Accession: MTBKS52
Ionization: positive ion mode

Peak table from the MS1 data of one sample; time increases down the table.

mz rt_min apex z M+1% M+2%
187.984 11.84 6.1e0 - - -
128.957 11.85 2.4e1 - - -
169.974 11.85 6.1e0 - - -
143.960 11.86 3.1e1 - - -
435.129 11.86 3.1e0 - - -
112.518 11.86 2.1e1 - - -
529.423 11.86 1.2e1 - - -
110.956 11.86 4.1e0 - - -
172.952 11.86 3.0e0 - - -
117.962 11.87 9.1e0 - - -
114.972 11.87 6.1e0 - - -
468.374 11.87 6.1e0 - - -
111.521 11.88 3.1e1 - - -
512.417 11.88 9.1e0 - - -
100.965 11.89 4.1e0 - - -
142.993 11.90 1.4e1 - - -
149.970 11.90 6.1e0 - - -
101.973 11.90 4.6e0 - - -
586.438 11.90 3.0e0 - - -
291.248 11.91 2.0e1 - - -
115.962 11.91 1.9e1 - - -
424.357 11.92 1.7e1 - - -
243.895 11.92 1.6e1 - - -
436.348 11.92 3.0e0 - - -
379.314 11.92 3.7e1 - - -
396.337 11.92 3.1e1 - - -
124.954 11.92 4.1e0 - - -
169.979 11.93 1.2e1 - - -
381.343 11.93 8.5e0 - - -
114.013 11.93 6.1e0 - - -
114.974 11.93 5.3e0 - - -
410.347 11.94 3.1e1 - - -
130.972 11.94 2.6e1 - - -
489.255 11.94 1.5e1 - - -
112.965 11.94 1.1e1 - - -
153.959 11.94 9.7e0 - - -
102.509 11.94 5.1e0 - - -
138.959 11.94 4.1e0 - - -
484.388 11.95 3.6e1 1 42 -
366.327 11.95 3.6e1 - - -
158.007 11.95 1.2e1 - - -
117.967 11.95 1.0e1 - - -
484.396 11.96 3.0e1 - - -
158.002 11.96 1.5e1 - - -
101.005 11.96 8.1e0 - - -
351.167 11.96 4.1e0 - - -
110.983 11.96 3.4e0 - - -
146.956 11.96 2.0e0 - - -
113.015 11.97 2.1e1 - - -
380.346 11.97 2.9e1 - - -
115.970 11.97 2.5e1 - - -
236.944 11.97 3.0e0 - - -
107.077 11.97 2.0e0 - - -
155.002 11.98 1.1e1 - - -
433.238 11.98 1.0e1 - - -
274.878 11.98 5.1e0 - - -
161.971 11.99 4.1e0 - - -
111.983 12.00 1.6e1 - - -
379.305 12.01 2.7e1 - - -
101.505 12.01 9.1e0 - - -
110.519 12.01 9.1e0 - - -
137.964 12.02 8.1e0 - - -
108.961 12.02 5.1e0 - - -
128.954 12.03 2.8e1 - - -
572.437 12.03 9.1e0 - - -
370.835 12.03 3.0e0 - - -
145.962 12.05 1.6e1 - - -
239.894 12.05 5.1e0 - - -
109.025 12.05 3.0e0 - - -
410.342 12.06 2.6e1 - - -
124.956 12.06 7.1e0 - - -
114.962 12.07 7.1e0 - - -
283.223 12.07 4.1e0 - - -
115.970 12.08 2.1e1 - - -
349.299 12.08 1.4e1 - - -
101.510 12.08 7.1e0 - - -
508.283 12.08 4.1e0 - - -
493.728 12.08 3.0e0 - - -
454.387 12.08 1.9e1 - - -
411.344 12.08 8.2e0 - - -
101.010 12.08 8.1e0 - - -
380.339 12.09 2.9e1 - - -
484.391 12.09 2.3e1 - - -
151.966 12.09 3.5e0 - - -
101.074 12.10 9.1e0 - - -
130.970 12.11 2.2e1 - - -
115.966 12.12 3.2e1 - - -
156.985 12.12 1.4e1 - - -
529.432 12.12 5.1e0 - - -
131.967 12.12 3.0e0 - - -
503.765 12.12 3.0e0 - - -
110.526 12.13 5.8e0 - - -
440.366 12.14 2.8e1 - - -
125.973 12.14 9.7e0 - - -
416.300 12.14 5.1e0 - - -
454.303 12.17 2.3e1 - - -
137.968 12.17 1.7e1 - - -
158.011 12.17 1.2e1 - - -
438.362 12.17 6.1e0 - - -
140.467 12.17 2.0e0 - - -
305.270 12.19 6.1e0 - - -
349.304 12.19 1.5e1 - - -
303.887 12.19 5.6e0 - - -
126.977 12.19 4.7e0 - - -
139.023 12.19 4.1e0 - - -
161.973 12.20 6.1e0 - - -
176.997 12.20 4.1e0 - - -
128.954 12.21 2.8e1 - - -
112.519 12.22 2.0e1 - - -
254.916 12.22 4.1e0 - - -
114.014 12.22 4.1e0 - - -
109.517 12.22 4.1e0 - - -
184.985 12.23 3.6e1 - - -
125.968 12.23 1.3e1 - - -
524.363 12.23 3.0e0 - - -
140.998 12.24 2.9e1 - - -
145.959 12.24 1.8e1 - - -
112.950 12.24 5.1e0 - - -
372.293 12.24 5.1e0 - - -
111.764 12.24 2.0e0 - - -
455.815 12.24 2.0e0 - - -
241.887 12.25 2.7e1 - - -
274.861 12.26 9.1e0 - - -
100.954 12.26 5.4e0 - - -
146.984 12.26 5.1e0 - - -
102.502 12.26 3.0e0 - - -
112.261 12.26 3.0e0 - - -
142.993 12.27 2.0e1 - - -
138.978 12.27 1.0e1 - - -
108.964 12.27 8.1e0 - - -
523.355 12.28 1.6e1 - - -
158.014 12.28 1.2e1 - - -
414.329 12.28 3.0e0 - - -
113.016 12.29 2.0e1 - - -
108.959 12.30 5.1e0 - - -
186.001 12.30 3.0e0 - - -
721.191 12.30 2.0e0 - - -
579.276 12.31 1.2e1 - - -
438.370 12.31 2.0e0 - - -
165.990 12.34 1.9e1 - - -
115.966 12.35 2.4e1 - - -
124.960 12.35 8.1e0 - - -
183.996 12.35 3.0e0 - - -
114.017 12.35 8.1e0 - - -
327.258 12.35 6.1e0 - - -
146.973 12.35 4.1e0 - - -
480.309 12.36 7.1e0 - - -
127.969 12.36 6.1e0 - - -
594.605 12.36 3.0e0 - - -
314.909 12.36 3.0e0 - - -
493.320 12.39 2.0e0 - - -
143.964 12.40 3.1e1 - - -
154.985 12.40 2.5e1 - - -
101.076 12.41 1.5e1 - - -
182.972 12.41 2.8e1 - - -
156.990 12.41 1.1e1 - - -
256.923 12.41 7.1e0 - - -
335.268 12.41 6.1e0 - - -
140.996 12.42 2.9e1 - - -
561.396 12.42 6.1e0 - - -
113.016 12.43 2.1e1 - - -
243.889 12.44 1.7e1 - - -
140.956 12.46 1.3e1 - - -
109.518 12.46 5.4e0 - - -
161.973 12.46 4.1e0 - - -
144.981 12.46 1.2e1 - - -
112.977 12.46 5.1e0 - - -
103.968 12.46 5.1e0 - - -
600.447 12.46 4.1e0 - - -
241.889 12.47 2.6e1 - - -
112.519 12.47 2.4e1 - - -
117.962 12.47 1.1e1 - - -
101.011 12.47 8.1e0 - - -
145.958 12.48 2.3e1 - - -
100.958 12.48 8.1e0 - - -
102.130 12.48 4.1e0 - - -
101.072 12.49 1.2e1 - - -
115.970 12.50 2.3e1 - - -
523.378 12.50 1.3e1 - - -
517.375 12.50 1.1e1 - - -
424.363 12.50 5.1e0 - - -
171.992 12.50 4.1e0 - - -
487.295 12.50 2.0e0 - - -
182.963 12.51 2.7e1 - - -
468.386 12.51 8.1e0 - - -
144.993 12.52 8.1e0 - - -
213.892 12.52 4.1e0 - - -
236.932 12.52 3.0e0 - - -
111.436 12.52 2.0e0 - - -
391.296 12.53 2.0e0 - - -
125.974 12.55 1.2e1 - - -
153.958 12.55 1.1e1 - - -
246.886 12.55 4.1e0 - - -
169.982 12.56 9.1e0 - - -
140.946 12.56 7.4e0 - - -
116.976 12.56 4.1e0 - - -
109.520 12.56 4.1e0 - - -
518.384 12.57 6.1e0 - - -
112.082 12.57 2.0e0 - - -
115.965 12.57 2.4e1 - - -
111.857 12.57 3.0e0 - - -
149.025 12.58 1.8e1 - - -
101.011 12.58 7.9e0 - - -
196.003 12.58 7.1e0 - - -
159.963 12.58 7.1e0 - - -
182.184 12.58 6.1e0 - - -
242.893 12.58 5.1e0 - - -
100.967 12.58 3.0e0 - - -
267.898 12.58 3.0e0 - - -
109.018 12.58 3.0e0 - - -
523.364 12.59 1.2e1 - - -
110.976 12.59 5.1e0 - - -
109.968 12.59 4.1e0 - - -
127.971 12.59 4.1e0 - - -
111.636 12.59 3.0e0 - - -
243.888 12.60 2.3e1 - - -
112.519 12.60 2.2e1 - - -
158.002 12.60 1.1e1 - - -
117.965 12.60 9.1e0 - - -
144.987 12.61 1.3e1 - - -
284.921 12.61 1.2e1 - - -
425.356 12.61 3.0e0 - - -
130.970 12.62 2.2e1 - - -
110.517 12.62 7.1e0 - - -
114.974 12.63 6.1e0 - - -
108.020 12.63 3.0e0 - - -
111.981 12.63 9.1e0 - - -
100.012 12.64 2.4e1 - - -
556.443 12.64 9.1e0 - - -
183.970 12.64 7.1e0 - - -
489.258 12.64 6.1e0 - - -
246.873 12.64 4.1e0 - - -
100.962 12.64 4.1e0 - - -
228.195 12.66 2.0e0 - - -
173.000 12.67 3.0e0 - - -
469.394 12.68 8.1e0 - - -
124.961 12.68 7.1e0 - - -
108.524 12.68 2.0e0 - - -
158.007 12.68 1.2e1 - - -
195.991 12.69 8.1e0 - - -
113.521 12.69 3.0e0 - - -
103.956 12.69 2.0e0 - - -
512.413 12.70 1.5e1 - - -
112.964 12.70 1.2e1 - - -
153.006 12.70 6.1e0 - - -
108.024 12.70 4.1e0 - - -
153.123 12.70 4.1e0 - - -
109.521 12.71 5.1e0 - - -
114.080 12.72 3.0e0 - - -
139.020 12.72 2.9e0 - - -
337.278 12.73 2.6e1 - - -
185.987 12.73 4.1e0 - - -
187.949 12.73 3.0e0 - - -
102.094 12.74 3.0e0 - - -
111.592 12.74 2.0e0 - - -
115.968 12.74 3.3e1 - - -
140.999 12.75 3.3e1 - - -
117.960 12.75 1.0e1 - - -
100.959 12.75 8.7e0 - - -
260.878 12.75 3.0e0 - - -
114.015 12.76 9.1e0 - - -
468.379 12.77 9.1e0 - - -
335.274 12.77 8.2e0 - - -
110.518 12.77 7.1e0 - - -
101.009 12.77 6.1e0 - - -
116.974 12.78 4.1e0 - - -
429.326 12.79 2.9e1 - - -
144.978 12.79 9.1e0 - - -
124.956 12.79 8.1e0 - - -
100.014 12.79 1.5e1 - - -
102.508 12.79 3.9e0 - - -
338.283 12.80 1.1e1 - - -
101.966 12.80 5.4e0 - - -
109.020 12.80 5.1e0 - - -
185.998 12.80 4.1e0 - - -
668.596 12.81 2.0e0 - - -
473.346 12.82 1.5e1 - - -
165.990 12.83 1.8e1 - - -
284.913 12.83 1.8e1 - - -
474.394 12.83 3.0e0 - - -
570.452 12.84 3.0e0 - - -
451.354 12.85 5.1e0 - - -
407.342 12.85 1.4e1 - - -
151.975 12.85 7.1e0 - - -
155.006 12.86 7.9e0 - - -
158.006 12.86 7.1e0 - - -
409.352 12.86 3.0e0 - - -
575.790 12.86 2.0e0 - - -
140.997 12.87 2.9e1 - - -
115.964 12.87 2.3e1 - - -
153.956 12.87 6.9e0 - - -
520.483 12.87 2.0e0 - - -
108.962 12.88 4.1e0 - - -
771.536 12.88 2.0e0 - - -
128.951 12.89 1.2e1 - - -
261.212 12.90 3.0e0 - - -
286.910 12.90 8.1e0 - - -
272.890 12.90 6.1e0 - - -
126.969 12.93 7.1e0 - - -
338.279 12.93 6.1e0 - - -
165.987 12.94 2.3e1 - - -
101.511 12.94 8.1e0 - - -
272.890 12.94 6.1e0 - - -
185.998 12.94 3.0e0 - - -
145.959 12.95 1.9e1 - - -
245.882 12.95 1.3e1 - - -
145.955 12.96 2.2e1 - - -
130.003 12.96 5.1e0 - - -
111.980 12.96 8.9e0 - - -
154.976 12.97 1.8e1 - - -
100.012 12.97 1.7e1 - - -
101.506 12.97 1.0e1 - - -
112.518 12.98 2.8e1 - - -
337.279 12.98 2.7e1 - - -
169.975 12.98 8.4e0 - - -
562.222 12.98 6.1e0 - - -
285.914 12.98 4.1e0 - - -
293.896 12.98 3.0e0 - - -
113.967 12.99 3.2e1 - - -
130.965 12.99 1.5e1 - - -
117.961 12.99 8.2e0 - - -
151.985 12.99 5.1e0 - - -
171.142 12.99 3.0e0 - - -
243.893 13.00 2.3e1 - - -
243.887 13.01 2.9e1 - - -
102.092 13.01 5.1e0 - - -
186.978 13.02 3.1e1 - - -
114.014 13.02 1.0e1 - - -
350.316 13.02 5.1e0 - - -
130.008 13.02 5.1e0 - - -
491.282 13.02 4.1e0 - - -
108.960 13.03 7.1e0 - - -
179.996 13.03 4.1e0 - - -
576.428 13.03 2.0e0 - - -
153.970 13.04 5.6e0 - - -
110.974 13.04 5.5e0 - - -
319.296 13.04 3.0e0 - - -
140.459 13.04 2.0e0 - - -
110.524 13.05 6.1e0 - - -
553.438 13.05 3.0e0 - - -
112.185 13.05 2.0e0 - - -
100.960 13.07 8.0e0 - - -
124.960 13.07 5.1e0 - - -
119.962 13.07 3.0e0 - - -
319.296 13.07 3.0e0 - - -
337.276 13.07 2.6e1 - - -
172.000 13.07 4.1e0 - - -
112.062 13.07 3.0e0 - - -
125.970 13.08 1.0e1 - - -
244.881 13.08 8.1e0 - - -
169.986 13.11 8.1e0 - - -
112.966 13.12 6.1e0 - - -
658.493 13.12 4.1e0 - - -
131.537 13.12 4.1e0 - - -
562.530 13.12 4.1e0 - - -
144.991 13.12 1.5e1 - - -
159.963 13.12 7.1e0 - - -
128.953 13.13 1.3e1 - - -
137.969 13.13 1.2e1 - - -
634.461 13.13 4.1e0 - - -
165.989 13.14 2.2e1 - - -
145.961 13.14 2.0e1 - - -
101.007 13.14 7.1e0 - - -
119.955 13.15 4.1e0 - - -
243.888 13.16 2.7e1 - - -
109.024 13.16 6.1e0 - - -
113.018 13.17 2.7e1 - - -
154.973 13.17 2.2e1 - - -
142.994 13.18 1.5e1 - - -
531.360 13.18 9.1e0 - - -
182.188 13.19 7.1e0 - - -
571.490 13.19 6.1e0 - - -
195.993 13.20 5.6e0 - - -
115.966 13.23 3.0e1 - - -
295.892 13.23 6.1e0 - - -
435.253 13.23 5.1e0 - - -
100.012 13.24 1.9e1 - - -
101.012 13.25 7.9e0 - - -
108.960 13.25 4.1e0 - - -
146.986 13.26 5.0e0 - - -
109.522 13.26 4.1e0 - - -
291.616 13.27 5.1e0 - - -
140.997 13.28 3.6e1 - - -
473.268 13.28 1.1e1 - - -
114.013 13.28 8.1e0 - - -
483.270 13.28 2.3e1 - - -
137.964 13.28 1.2e1 - - -
138.981 13.28 1.1e1 - - -
390.809 13.28 3.0e0 - - -
145.958 13.29 2.3e1 - - -
391.280 13.29 5.1e0 - - -
284.915 13.30 1.8e1 - - -
538.189 13.30 1.1e1 - - -
101.508 13.30 1.0e1 - - -
539.193 13.31 3.3e1 - - -
101.074 13.31 1.2e1 - - -
304.985 13.32 1.4e1 - - -
473.259 13.32 8.1e0 - - -
110.523 13.32 7.1e0 - - -
241.889 13.33 2.3e1 - - -
